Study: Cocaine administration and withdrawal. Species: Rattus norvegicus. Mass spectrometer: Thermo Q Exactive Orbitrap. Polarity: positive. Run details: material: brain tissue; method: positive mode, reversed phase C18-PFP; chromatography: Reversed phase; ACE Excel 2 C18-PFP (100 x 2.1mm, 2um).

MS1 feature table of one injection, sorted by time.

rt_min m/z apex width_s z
3.16 747.8 3.3e4 5 -
3.16 895.4 1.5e5 2 1
3.16 596.9 9.9e4 3 1
3.16 293.2 5.6e4 2 -
3.16 188.1 4.8e4 5 -
3.16 104.3 4.1e4 27 -
3.16 925.9 3.9e4 3 -
3.16 841.5 3.9e4 3 -
3.16 648.2 3.8e4 3 -
3.16 768.0 3.4e4 3 -
3.17 894.7 1.5e5 3 -
3.17 959.2 7.5e4 5 -
3.17 751.3 4.6e4 2 -
3.17 748.7 4.4e4 4 -
3.17 713.0 3.4e4 5 -
3.18 540.2 6.0e4 2 1
3.18 594.3 5.1e4 3 1
3.18 228.1 4.3e4 4 -
3.18 754.8 4.3e4 4 -
3.19 583.2 1.1e5 4 -
3.19 95.0 4.7e4 3 -
3.19 726.3 3.9e4 3 -
3.19 277.1 3.7e4 3 -
3.20 769.8 9.6e4 3 -
3.20 583.9 7.8e4 3 1
3.20 839.3 7.3e4 2 1
3.20 503.2 5.4e4 1 -
3.20 525.4 4.4e4 2 -
3.20 961.0 4.3e4 2 -
3.20 359.3 4.3e4 2 -
3.20 145.2 1.1e5 20 -
3.20 792.5 6.8e4 3 -
3.20 479.3 3.2e4 3 -
3.20 176.1 3.1e4 11 -
3.21 815.6 1.1e5 2 -
3.21 791.9 8.8e4 3 1
3.21 723.4 4.2e4 7 -
3.21 587.9 3.9e4 4 -
3.21 915.1 3.5e4 2 1
3.22 732.3 3.9e4 2 -
3.22 947.5 3.8e4 3 -
3.22 698.6 3.1e4 5 -
3.23 236.1 1.4e5 2 1
3.23 785.4 1.1e5 2 1
3.23 763.7 7.8e4 3 -
3.23 361.2 4.9e4 2 -
3.23 377.9 4.2e4 2 -
3.23 362.2 4.2e4 3 1
3.23 232.1 3.9e4 4 -
3.23 911.9 3.7e4 4 -
3.23 810.0 3.2e4 5 -
3.23 901.6 1.2e5 3 -
3.23 582.7 9.0e4 3 -
3.23 174.1 5.2e4 3 -
3.23 159.1 4.6e4 4 -
3.23 940.6 4.3e4 4 1
3.23 704.0 3.5e4 2 -
3.23 775.6 3.4e4 4 -
3.23 770.4 3.2e4 2 -
3.24 762.4 6.3e4 3 -
3.24 678.4 5.8e4 4 -
3.24 705.7 5.8e4 3 -
3.24 729.9 4.3e4 4 -
3.24 313.1 3.9e4 3 -
3.24 250.2 3.5e4 2 -
3.24 938.6 3.3e4 2 1
3.24 808.5 3.0e4 3 -
3.25 495.2 8.6e4 2 -
3.25 496.3 5.2e4 2 1
3.25 678.1 4.9e4 3 1
3.25 718.4 4.9e4 4 -
3.25 710.1 3.2e4 3 1
3.25 87.2 1.1e5 87 -
3.25 892.6 7.6e4 2 -
3.25 722.6 4.4e4 3 -
3.25 743.4 4.3e4 4 -
3.26 315.2 9.4e4 2 -
3.26 316.2 5.1e4 2 -
3.26 750.3 4.7e4 2 -
3.26 761.4 3.9e4 4 -
3.27 860.3 6.3e4 3 -
3.27 714.3 4.2e4 3 -
3.27 746.3 4.1e4 3 -
3.27 688.7 4.0e4 2 -
3.27 727.0 3.2e4 2 -
3.27 623.8 3.2e4 2 -
3.27 806.6 3.1e4 3 -
3.27 638.4 6.4e4 2 -
3.27 888.8 6.1e4 3 -
3.27 223.1 5.1e4 5 -
3.28 861.0 1.0e5 2 -
3.28 753.5 8.0e4 2 -
3.28 903.2 6.9e4 2 1
3.28 752.8 6.1e4 2 -
3.28 622.7 4.8e4 4 -
3.28 206.2 4.7e4 2 -
3.28 666.9 4.2e4 3 -
3.28 193.1 3.5e4 5 -
3.29 901.5 6.6e4 2 -
3.29 177.0 5.1e4 7 -
3.29 866.5 3.5e4 4 1
3.30 732.7 1.1e5 3 1
3.30 901.0 9.0e4 2 -
3.30 733.4 4.9e4 3 -
3.30 207.0 4.3e4 15 -
3.30 248.1 9.7e4 2 -
3.30 213.0 5.5e4 8 -
3.30 744.7 4.5e4 2 -
3.30 569.4 4.2e4 1 -
3.30 547.3 4.0e4 2 -
3.30 866.1 4.0e4 2 -
3.30 871.7 3.2e4 2 -
3.30 249.1 3.1e4 3 -
3.30 764.2 3.1e4 2 -
3.31 119.1 6.3e4 45 -
3.32 797.5 6.6e4 2 -
3.32 639.4 5.9e4 5 1
3.32 463.4 4.2e4 3 -
3.32 918.0 6.8e4 2 -
3.32 462.4 5.7e4 2 -
3.32 762.0 4.1e4 4 -
3.33 752.9 1.1e5 3 1
3.33 769.1 6.3e4 4 -
3.33 847.0 3.6e4 3 -
3.33 92.3 3.2e4 45 -
3.34 214.0 1.0e5 4 -
3.34 753.6 7.9e4 2 -
3.34 768.8 4.3e4 4 -
3.34 807.6 4.0e4 1 -
3.34 648.3 4.0e4 2 -
3.34 913.7 3.5e4 3 1
3.34 783.0 8.1e4 2 1
3.34 782.2 5.8e4 4 -
3.34 818.3 4.8e4 2 1
3.34 300.2 4.6e4 2 -
3.34 215.0 3.5e4 5 -
3.34 846.4 3.3e4 2 -
3.35 813.8 6.1e4 2 1
3.35 350.2 5.1e4 2 -
3.35 682.4 4.9e4 2 -
3.35 301.0 4.7e4 3 -
3.36 197.0 1.0e5 5 -
3.36 173.0 5.9e4 31 -
3.36 788.5 5.7e4 3 -
3.36 231.1 5.6e4 2 -
3.36 804.0 4.4e4 3 -
3.36 702.4 3.3e4 4 -
3.36 851.5 3.2e4 3 1
3.36 831.2 3.1e4 3 -
3.36 105.1 4.7e4 46 -
3.36 707.3 4.6e4 3 -
3.36 802.0 3.5e4 3 -
3.37 802.5 9.5e4 3 -
3.37 803.6 8.4e4 3 1
3.37 787.8 3.9e4 4 -
3.37 280.1 3.5e4 3 -
3.38 839.1 9.8e4 3 -
3.38 837.2 8.6e4 3 1
3.38 896.1 6.3e4 2 -
3.38 948.4 6.2e4 2 -
3.38 617.4 5.3e4 2 -
3.38 645.0 5.0e4 2 -
3.38 859.5 4.6e4 2 -
3.38 175.0 4.1e4 18 -
3.38 618.1 4.1e4 3 -
3.38 835.0 3.8e4 4 -
3.38 679.2 3.8e4 3 1
3.38 656.4 3.3e4 3 -
3.39 313.2 1.5e5 2 1
3.39 756.8 1.5e5 3 -
3.39 377.2 3.6e4 2 -
3.39 874.6 3.6e4 3 -
3.39 591.3 3.5e4 2 -
3.40 791.0 5.2e4 5 1
3.40 292.2 5.1e4 2 -
3.40 953.3 3.2e4 1 -
3.41 747.6 3.2e4 2 -
3.41 184.2 1.1e5 2 -
3.41 881.7 9.8e4 4 -
3.41 996.6 3.5e4 3 -
3.41 898.0 3.3e4 3 -
3.41 740.0 3.3e4 3 -
3.42 882.2 9.9e4 3 -
3.42 244.1 7.3e4 2 1
3.42 881.4 6.9e4 3 -
3.42 372.3 5.6e4 3 1
3.42 923.1 4.1e4 3 -
3.42 355.2 3.9e4 2 1
3.42 940.9 3.2e4 5 -
3.44 469.3 8.3e4 2 -
3.44 377.1 6.5e4 2 -
3.44 918.5 4.0e4 4 1
3.44 264.0 1.1e5 2 1
3.44 930.7 6.7e4 2 1
3.44 263.3 4.6e4 2 -
3.44 911.4 3.5e4 2 -
3.44 730.4 3.2e4 2 -
3.45 187.0 6.8e4 21 -
3.45 719.6 3.8e4 5 -
3.45 876.8 3.2e4 5 -
